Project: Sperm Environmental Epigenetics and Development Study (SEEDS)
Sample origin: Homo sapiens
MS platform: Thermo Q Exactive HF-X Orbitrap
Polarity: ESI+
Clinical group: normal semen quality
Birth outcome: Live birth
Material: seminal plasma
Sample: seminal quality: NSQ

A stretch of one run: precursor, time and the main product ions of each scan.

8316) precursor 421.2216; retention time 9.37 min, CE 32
277.0606 <20>
301.0418 <20>
315.1984 <25>
333.0720 <27>
375.1801 <23>
385.1145 <26>
389.1676 <100>
403.1167 <90>
403.2317 <29>
407.1768 <31>

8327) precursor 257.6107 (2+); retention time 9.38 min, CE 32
55.9347 <18>
72.9369 <18>
84.9598 <17>
90.9481 <14>
95.0854 <12>
104.1069 <60>
122.0276 <24>
128.9637 <15>
159.1167 <12>
160.9574 <14>
178.9689 <21>
179.0899 <33>
188.0958 <100>
197.1007 <37>
211.0661 <15>
224.9184 <22>
226.0389 <13>
227.4501 <13>
229.0751 <52>
239.5992 <15>
242.9308 <81>
243.0490 <22>
243.0958 <13>
243.9363 <18>
244.0498 <46>
248.6050 <22>
357.1723 <18>
375.1847 <15>

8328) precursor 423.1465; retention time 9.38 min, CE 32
144.0101 <6>
317.1186 <9>
331.0978 <12>
343.1065 <7>
344.0659 <6>
361.1138 <13>
363.1523 <9>
369.1132 <18>
387.1258 <52>
391.1972 <8>
405.1341 <100>

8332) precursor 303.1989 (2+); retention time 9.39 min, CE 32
86.0967 <100>
87.1006 <10>
100.4463 <11>
110.0717 <55>
140.3664 <11>
156.0762 <93>
159.1179 <14>
216.8762 <12>
269.1623 <28>
270.9173 <17>
271.1621 <12>
274.8558 <13>
285.1905 <22>
288.9291 <29>
294.1925 <32>
294.6941 <17>
301.2172 <16>
446.3035 <39>
474.2926 <27>

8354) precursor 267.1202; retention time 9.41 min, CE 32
84.9608 <79>
147.0037 <70>
207.1054 <82>
209.1360 <77>
221.1289 <100>
235.1342 <73>
238.9876 <84>
249.1558 <72>
253.0433 <83>
253.3060 <83>

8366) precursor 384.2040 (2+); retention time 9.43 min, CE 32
65.4161 <1>
90.0342 <1>
110.0731 <1>
110.0923 <1>
113.9552 <1>
127.6862 <1>
194.1548 <5>
212.1638 <9>
225.1506 <6>
230.1752 <5>
323.1270 <4>
341.1365 <2>
366.1632 <6>
384.2034 <100>
675.9976 <1>
745.4200 <9>
746.4150 <2>

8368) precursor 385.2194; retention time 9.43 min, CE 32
84.0437 <1>
367.1818 <1>
385.2200 <100>

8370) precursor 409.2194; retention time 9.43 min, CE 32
110.9793 <1>
162.9715 <1>
187.0071 <1>
205.0190 <1>
221.0535 <1>
267.0857 <1>
283.0666 <1>
285.1063 <1>
321.1475 <1>
329.1484 <1>
339.1512 <2>
347.1524 <7>
355.1551 <1>
365.1653 <1>
373.1656 <4>
391.1764 <11>
409.2213 <100>

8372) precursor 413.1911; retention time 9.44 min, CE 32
86.0955 <1>
116.9921 <1>
171.0084 <1>
171.0386 <3>
172.0475 <2>
189.0149 <2>
279.7289 <1>
291.2704 <1>
297.1074 <4>
301.1441 <7>
301.2104 <1>
355.1888 <4>
373.1963 <5>
375.1712 <2>
377.1723 <19>
395.1812 <100>
395.3011 <3>

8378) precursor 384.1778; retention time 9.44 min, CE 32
52.9846 <33>
69.0714 <23>
113.0382 <22>
194.1535 <51>
212.1645 <100>
225.1488 <44>
230.1756 <43>
323.1250 <33>
366.1726 <50>

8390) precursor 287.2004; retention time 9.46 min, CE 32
81.0700 <6>
84.9603 <12>
95.0866 <6>
117.0702 <10>
119.0854 <7>
129.0699 <8>
131.0857 <11>
143.0857 <10>
145.1021 <12>
149.0952 <5>
157.1020 <9>
159.1168 <6>
169.1013 <9>
171.1174 <9>
173.1336 <5>
183.1181 <11>
185.0983 <7>
185.1330 <8>
187.1122 <6>
195.1178 <7>
199.1119 <7>
202.8724 <6>
209.1337 <6>
218.8711 <11>
220.8853 <12>
251.1828 <5>
269.1960 <9>
287.2047 <100>

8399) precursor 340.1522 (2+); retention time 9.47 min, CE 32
72.6619 <39>
86.1554 <42>
100.1123 <68>
124.8110 <46>
125.8423 <52>
172.2907 <43>
275.7169 <44>
309.1313 <60>
331.1505 <100>
396.0349 <44>

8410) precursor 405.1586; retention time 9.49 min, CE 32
55.9350 <5>
72.9364 <11>
81.0335 <5>
144.9560 <6>
183.0312 <4>
201.0415 <4>
213.0352 <6>
239.0521 <6>
260.0415 <4>
261.0591 <6>
265.0647 <5>
277.0490 <11>
278.0516 <16>
279.0672 <8>
295.0586 <8>
303.1524 <8>
317.1102 <26>
335.1178 <31>
343.0930 <6>
349.1317 <5>
361.1024 <16>
369.1176 <37>
373.1960 <49>
387.1306 <100>

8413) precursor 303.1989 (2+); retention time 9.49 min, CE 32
61.6182 <7>
69.0697 <10>
84.9589 <8>
86.0963 <90>
87.1003 <12>
110.0717 <60>
131.0858 <9>
145.1025 <13>
156.0768 <100>
157.0793 <14>
159.1162 <17>
187.1113 <9>
225.1647 <9>
251.1515 <13>
269.1610 <33>
270.9192 <24>
274.8524 <15>
280.1938 <16>
285.1885 <24>
288.8642 <9>
288.9300 <33>
293.6892 <16>
294.1941 <24>
300.2003 <17>
427.2705 <11>
446.2979 <15>
473.2855 <30>
474.2987 <12>

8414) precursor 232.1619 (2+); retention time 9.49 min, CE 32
55.0551 <26>
83.0856 <41>
84.0811 <36>
84.9599 <27>
85.0286 <52>
143.0700 <72>
155.0387 <22>
167.9990 <16>
172.0842 <17>
172.1195 <25>
173.0507 <69>
173.0801 <21>
173.1122 <53>
174.0989 <18>
174.1292 <28>
183.9129 <91>
186.0931 <17>
199.9436 <25>
201.0462 <100>
201.9219 <23>
205.0130 <18>
214.1278 <20>
217.9553 <62>
219.0285 <48>
234.1445 <16>
319.2334 <16>
363.2296 <20>
417.7821 <16>

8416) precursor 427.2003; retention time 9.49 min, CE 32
50.9868 <5>
90.0375 <5>
132.9962 <7>
144.9960 <6>
156.9962 <5>
173.0259 <5>
187.0069 <21>
191.0009 <5>
195.0125 <6>
205.0161 <13>
213.0194 <5>
227.0594 <8>
241.0180 <5>
283.0656 <15>
333.0936 <8>
336.9643 <5>
337.1232 <8>
341.0994 <6>
351.1093 <18>
359.1141 <17>
377.1274 <18>
379.3541 <5>
385.9202 <5>
391.1208 <11>
395.1339 <83>
409.1335 <100>
410.1417 <5>
413.1419 <14>

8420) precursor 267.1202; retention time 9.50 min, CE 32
81.0694 <53>
85.0279 <100>
119.0850 <61>
183.1134 <61>
235.1316 <78>

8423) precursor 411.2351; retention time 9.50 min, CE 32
60.9581 <6>
185.0103 <5>
187.0268 <6>
189.0062 <5>
203.0204 <7>
215.0200 <5>
225.0390 <8>
241.0708 <5>
243.0505 <8>
267.0863 <8>
269.0692 <12>
287.0745 <6>
305.1415 <5>
323.1520 <8>
349.1424 <8>
375.1508 <36>
393.1576 <100>

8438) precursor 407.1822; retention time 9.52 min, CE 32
56.9651 <5>
165.0223 <11>
167.0391 <3>
179.0371 <4>
181.0173 <12>
183.0325 <6>
193.0184 <5>
199.0290 <5>
205.0538 <4>
219.0699 <5>
221.0479 <17>
222.0583 <3>
223.0670 <5>
237.0812 <3>
239.0575 <8>
245.0863 <10>
247.0627 <9>
261.0796 <6>
263.0963 <12>
265.0747 <21>
283.0845 <8>
301.1500 <10>
319.1603 <9>
327.1222 <7>
345.1432 <7>
353.1440 <9>
371.1528 <39>
389.1638 <100>

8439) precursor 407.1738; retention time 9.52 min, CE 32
56.9651 <2>
165.0219 <4>
179.0369 <2>
181.0178 <5>
183.0333 <2>
185.0112 <1>
193.0177 <2>
199.0286 <2>
207.0693 <1>
219.0711 <2>
221.0481 <6>
222.0552 <2>
223.0641 <2>
239.0577 <3>
245.0856 <3>
247.0625 <4>
261.0791 <2>
263.0968 <4>
265.0749 <8>
283.0845 <3>
301.1546 <3>
319.1605 <4>
327.1352 <2>
345.1348 <2>
353.1427 <3>
371.1531 <15>
389.1636 <36>
407.1746 <100>

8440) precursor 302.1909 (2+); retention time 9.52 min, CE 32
80.8010 <28>
86.0963 <98>
90.0302 <24>
95.0849 <33>
99.0803 <27>
106.3143 <22>
110.0706 <46>
119.0850 <26>
131.0864 <40>
132.0891 <37>
145.1020 <49>
146.1044 <69>
156.0786 <100>
168.0441 <30>
172.1199 <29>
174.1364 <46>
186.1369 <39>
269.1579 <50>
271.1721 <28>
284.2074 <70>
293.1863 <32>
299.1967 <44>
317.2091 <29>
472.2726 <38>

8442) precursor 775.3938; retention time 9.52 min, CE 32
181.0173 <2>
199.0277 <1>
221.0474 <2>
239.0578 <2>
245.0856 <1>
247.0626 <1>
261.0799 <1>
263.0966 <2>
265.0739 <4>
283.0843 <2>
301.1547 <1>
319.1591 <2>
327.1207 <1>
345.1344 <2>
353.1421 <2>
371.1526 <8>
389.1631 <20>
407.1737 <100>
775.3943 <1>

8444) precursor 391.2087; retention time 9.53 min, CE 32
373.1986 <5>
391.2092 <100>

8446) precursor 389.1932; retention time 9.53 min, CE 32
56.9654 <1>
95.0853 <1>
165.0233 <1>
181.0190 <1>
183.0338 <1>
184.0044 <1>
199.0272 <1>
219.0714 <1>
221.0437 <2>
225.0786 <1>
237.0780 <1>
239.0521 <2>
245.0852 <1>
247.0566 <1>
263.0958 <2>
281.1026 <1>
291.1142 <1>
301.1518 <2>
319.1571 <3>
327.1323 <1>
329.1346 <1>
339.1544 <1>
345.1543 <1>
353.1446 <1>
357.1627 <4>
371.1622 <9>
375.1746 <21>
389.1891 <100>

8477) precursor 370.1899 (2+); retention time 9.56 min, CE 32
79.0533 <3>
81.0696 <6>
93.0704 <3>
95.0863 <5>
105.0699 <5>
107.0858 <4>
109.1013 <5>
119.0858 <3>
121.1011 <9>
131.0859 <3>
135.1164 <4>
147.1174 <6>
149.0954 <3>
161.1329 <6>
193.1225 <4>
194.1238 <8>
231.1370 <3>
261.1845 <3>
263.0981 <4>
279.1743 <3>
297.1850 <10>
301.1479 <4>
315.1943 <11>
319.1589 <8>
389.1633 <100>
389.2776 <6>
390.1713 <15>
407.1754 <16>

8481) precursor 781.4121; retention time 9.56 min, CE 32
84.0436 <1>
86.0962 <2>
101.0713 <1>
110.0724 <2>
129.1035 <2>
171.0393 <1>
355.1868 <2>
373.1970 <2>
375.1743 <2>
377.1717 <15>
395.0226 <1>
395.1837 <52>
407.1524 <2>
408.1747 <2>
409.1825 <3>
411.1905 <3>
412.1956 <3>
413.1917 <100>

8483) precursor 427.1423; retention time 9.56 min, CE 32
132.9961 <11>
142.9798 <7>
171.0104 <6>
172.9896 <5>
175.0052 <10>
176.9856 <5>
187.0061 <30>
191.0020 <7>
205.0197 <13>
209.0258 <5>
225.0226 <8>
283.0630 <14>
309.0776 <7>
323.0968 <8>
333.0953 <8>
337.1195 <8>
339.1414 <5>
341.1047 <12>
351.1051 <18>
359.1077 <13>
365.1299 <11>
377.1187 <23>
391.1239 <15>
395.1333 <95>
407.1265 <11>
409.1347 <100>
413.1468 <19>
427.1392 <21>

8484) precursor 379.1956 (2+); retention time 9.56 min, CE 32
53.5899 <9>
60.9689 <7>
72.7512 <8>
73.0198 <8>
81.0703 <9>
93.0704 <10>
94.7092 <8>
121.1031 <13>
131.0862 <8>
201.1285 <9>
297.1853 <11>
361.1748 <21>
371.1494 <23>
377.1843 <14>
379.1924 <100>
389.1656 <62>
407.1762 <26>

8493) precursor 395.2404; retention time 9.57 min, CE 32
375.1761 <1>
377.2411 <4>
395.2353 <100>

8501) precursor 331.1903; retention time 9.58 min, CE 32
81.0700 <17>
93.0699 <14>
95.0858 <12>
105.0695 <15>
119.0858 <13>
131.0851 <19>
143.0852 <18>
145.1010 <22>
155.0866 <12>
157.1003 <19>
159.0819 <13>
159.1178 <13>
169.1006 <22>
171.1177 <13>
173.0970 <19>
183.1174 <14>
185.0968 <14>
187.1114 <16>
199.1125 <14>
201.1287 <20>
211.1100 <15>
229.1236 <13>
253.1594 <12>
277.1602 <25>
295.1693 <45>
299.2009 <89>
313.1801 <91>
331.1881 <100>

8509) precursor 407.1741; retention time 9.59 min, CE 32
55.9344 <3>
70.9580 <3>
165.0213 <4>
181.0163 <4>
201.0356 <21>
247.0588 <3>
249.0571 <14>
259.0611 <3>
265.0708 <7>
277.0536 <4>
278.0524 <4>
279.0759 <4>
281.0428 <4>
283.0714 <3>
303.0686 <3>
305.0901 <3>
315.1036 <3>
319.1358 <28>
327.1084 <5>
333.1028 <3>
337.1549 <10>
345.1187 <15>
353.1239 <7>
361.1186 <3>
363.1250 <13>
371.1345 <49>
375.2143 <9>
389.1470 <100>

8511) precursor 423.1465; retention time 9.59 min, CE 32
91.0550 <2>
129.0690 <2>
199.0409 <6>
247.0605 <4>
265.0576 <3>
266.1896 <2>
277.0545 <4>
279.0647 <4>
283.0644 <5>
302.7876 <3>
317.1364 <8>
335.1446 <5>
341.1190 <2>
341.2082 <9>
343.1074 <5>
343.1954 <3>
345.1098 <3>
351.1088 <2>
359.2191 <5>
361.1179 <7>
369.1212 <18>
373.1642 <2>
377.1909 <13>
387.1299 <42>
391.1800 <31>
395.2046 <3>
405.1405 <100>
406.1538 <6>

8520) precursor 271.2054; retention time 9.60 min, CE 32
81.0700 <40>
91.0545 <26>
93.0703 <31>
95.0856 <38>
105.0703 <31>
107.0858 <27>
117.0704 <41>
119.0860 <27>
129.0700 <32>
131.0856 <81>
133.1015 <30>
143.0855 <36>
145.1013 <96>
155.0859 <26>
157.1012 <47>
159.1168 <100>
169.1022 <32>
171.1170 <65>
173.1327 <55>
175.1126 <28>
183.1177 <45>
185.1317 <32>
189.1262 <26>
197.1323 <47>
201.1276 <45>
211.1490 <38>
213.1645 <80>
253.2007 <86>

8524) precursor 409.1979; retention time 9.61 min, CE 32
167.0379 <2>
207.0686 <2>
223.0648 <10>
225.0797 <6>
241.0757 <6>
243.0906 <4>
248.0735 <2>
249.0823 <4>
267.0908 <6>
303.1602 <6>
321.1810 <6>
329.1409 <11>
337.1444 <2>
345.1768 <2>
347.1525 <14>
355.1568 <14>
361.1719 <2>
363.1833 <2>
365.1619 <2>
373.1683 <41>
391.0583 <2>
391.1790 <100>

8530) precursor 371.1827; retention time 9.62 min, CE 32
371.1830 <100>
371.3992 <1>

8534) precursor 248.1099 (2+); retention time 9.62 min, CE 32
55.9348 <10>
71.2621 <9>
84.0445 <100>
86.0960 <41>
90.9471 <13>
119.0834 <10>
159.0646 <20>
175.9786 <13>
185.9086 <28>
185.9969 <20>
201.9410 <14>
215.9561 <19>
216.0065 <24>
220.9071 <15>
226.0968 <95>
226.5953 <16>
230.1328 <13>
234.0196 <18>
248.1100 <42>
257.1143 <21>
257.6151 <12>
340.1560 <34>
358.0751 <11>
358.1642 <37>

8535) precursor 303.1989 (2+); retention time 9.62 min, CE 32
75.5774 <9>
86.0967 <100>
102.1447 <9>
110.0713 <61>
156.0769 <98>
159.1170 <10>
184.9134 <11>
216.1067 <10>
245.1544 <11>
251.1528 <11>
256.8445 <16>
269.1591 <25>
270.9162 <15>
274.8514 <15>
285.1891 <24>
288.9241 <26>
294.1922 <20>
319.2302 <14>
446.2970 <42>
474.2952 <26>
475.2874 <12>

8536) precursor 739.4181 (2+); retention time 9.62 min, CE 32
110.0723 <2>
120.0809 <14>
128.1082 <4>
129.1024 <19>
130.0870 <3>
147.1136 <4>
173.1286 <42>
174.1332 <3>
197.1296 <2>
201.1235 <14>
204.1348 <12>
207.1134 <14>
235.1107 <6>
240.1365 <6>
270.1479 <4>
276.1402 <3>
288.1574 <5>
315.1717 <5>
333.1792 <4>
363.1689 <5>
371.1928 <4>
391.2082 <3>
595.8445 <3>
639.3589 <8>
639.8646 <5>
673.4413 <3>
739.4215 <100>
1043.6166 <3>

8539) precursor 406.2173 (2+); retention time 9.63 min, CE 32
72.9369 <11>
90.9466 <11>
101.5460 <12>
129.6529 <11>
250.0653 <16>
263.0732 <14>
268.0411 <24>
277.0530 <35>
278.0573 <17>
286.0494 <10>
291.0700 <22>
300.0695 <9>
305.0500 <14>
306.0568 <10>
307.0617 <13>
318.1241 <33>
333.0832 <12>
336.1294 <32>
352.1083 <9>
362.1318 <12>
363.1249 <36>
370.1227 <21>
371.1440 <25>
374.1988 <29>
388.1323 <100>
389.1567 <53>
736.2371 <11>
789.4490 <50>

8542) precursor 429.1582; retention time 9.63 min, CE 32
77.0726 <13>
253.1421 <18>
339.1050 <22>
397.1525 <40>
409.1266 <34>
411.1471 <100>
429.1554 <50>

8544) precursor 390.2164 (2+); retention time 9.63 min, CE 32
156.2014 <27>
211.3194 <24>
372.1826 <100>

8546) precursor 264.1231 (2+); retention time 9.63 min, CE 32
57.1200 <4>
84.0445 <45>
86.0964 <12>
100.1435 <4>
149.7973 <4>
155.0664 <5>
170.5827 <4>
208.8837 <4>
225.1156 <4>
226.0971 <60>
226.5975 <10>
227.4463 <5>
234.1073 <5>
234.4628 <5>
235.1023 <8>
248.1099 <100>
248.6112 <19>
257.1144 <20>
257.3412 <4>
257.6120 <5>
264.1245 <12>
311.5014 <4>
322.1375 <4>
338.1030 <4>
340.1543 <16>
358.1645 <14>

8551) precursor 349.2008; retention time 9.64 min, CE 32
85.0649 <6>
109.0646 <7>
131.0855 <8>
143.0856 <7>
145.1018 <10>
155.0859 <8>
157.1022 <7>
169.1016 <16>
173.0967 <17>
175.1118 <7>
183.1174 <7>
185.0960 <10>
187.1118 <25>
197.0955 <7>
199.1121 <11>
205.1233 <9>
211.1117 <12>
215.1082 <10>
229.1233 <7>
235.1499 <13>
253.1605 <14>
259.1478 <19>
271.1695 <30>
277.1586 <45>
295.1689 <40>
313.1796 <100>
331.1902 <74>
349.1987 <75>

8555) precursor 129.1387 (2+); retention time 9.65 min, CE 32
58.0654 <2>
72.0807 <2>
83.0692 <2>
84.0445 <23>
84.0809 <14>
95.0084 <2>
96.9379 <4>
97.0040 <6>
99.0031 <1>
112.1124 <15>
113.0190 <19>
114.9479 <3>
115.0147 <100>
127.0347 <21>
129.1383 <11>
132.9589 <2>
133.0253 <10>

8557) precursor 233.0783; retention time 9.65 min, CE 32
56.9655 <5>
74.0603 <4>
84.9599 <22>
99.0807 <11>
100.9912 <10>
102.9708 <4>
115.0080 <3>
132.1020 <3>
145.1029 <3>
155.0381 <27>
155.0828 <3>
156.9917 <4>
171.0075 <9>
173.0486 <81>
173.0991 <5>
173.1323 <3>
174.1216 <3>
175.0020 <8>
183.0342 <8>
187.0024 <10>
187.0675 <3>
189.0163 <19>
191.0598 <17>
201.0461 <100>
205.0107 <25>
208.8857 <3>
219.0223 <45>
220.9967 <4>

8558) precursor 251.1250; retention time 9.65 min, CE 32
84.9603 <9>
98.9844 <8>
173.0113 <8>
174.9530 <6>
188.9695 <34>
195.1161 <6>
204.9628 <7>
206.9811 <53>
218.9800 <28>
223.0134 <8>
233.1225 <6>
236.9928 <42>
251.1262 <100>

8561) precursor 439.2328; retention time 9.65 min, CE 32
81.0699 <57>
86.0959 <26>
99.0809 <51>
157.0359 <31>
241.1239 <62>
269.1186 <52>
287.1286 <39>
302.7851 <38>
326.8029 <26>
389.1596 <35>
403.1240 <51>
407.1696 <100>

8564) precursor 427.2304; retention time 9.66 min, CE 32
67.9025 <4>
104.8809 <3>
110.0708 <6>
337.1351 <6>
365.1183 <6>
395.1426 <5>
409.1482 <5>
409.2117 <4>
427.2284 <100>

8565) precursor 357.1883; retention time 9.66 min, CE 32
60.9738 <2>
151.9062 <2>
212.1397 <2>
241.1653 <3>
291.9297 <3>
339.1878 <7>
357.1903 <100>

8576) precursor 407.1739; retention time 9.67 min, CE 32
165.0244 <5>
183.0330 <4>
205.0562 <4>
207.0329 <4>
219.0709 <4>
223.0630 <4>
239.0558 <5>
245.0837 <6>
261.0776 <6>
263.0976 <7>
265.0756 <9>
275.0993 <6>
279.0903 <6>
281.1064 <4>
283.0848 <5>
293.1053 <11>
305.1738 <10>
319.1266 <7>
327.1177 <5>
329.1105 <5>
335.1268 <4>
337.1266 <10>
345.1320 <30>
353.1378 <7>
363.1323 <6>
371.1482 <32>
375.2155 <36>
389.1631 <100>

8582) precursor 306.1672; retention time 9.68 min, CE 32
69.9346 <2>
100.0757 <55>
203.8736 <3>
219.8692 <5>
220.8769 <4>
221.8819 <6>
246.9010 <3>
263.9035 <4>
306.1665 <100>
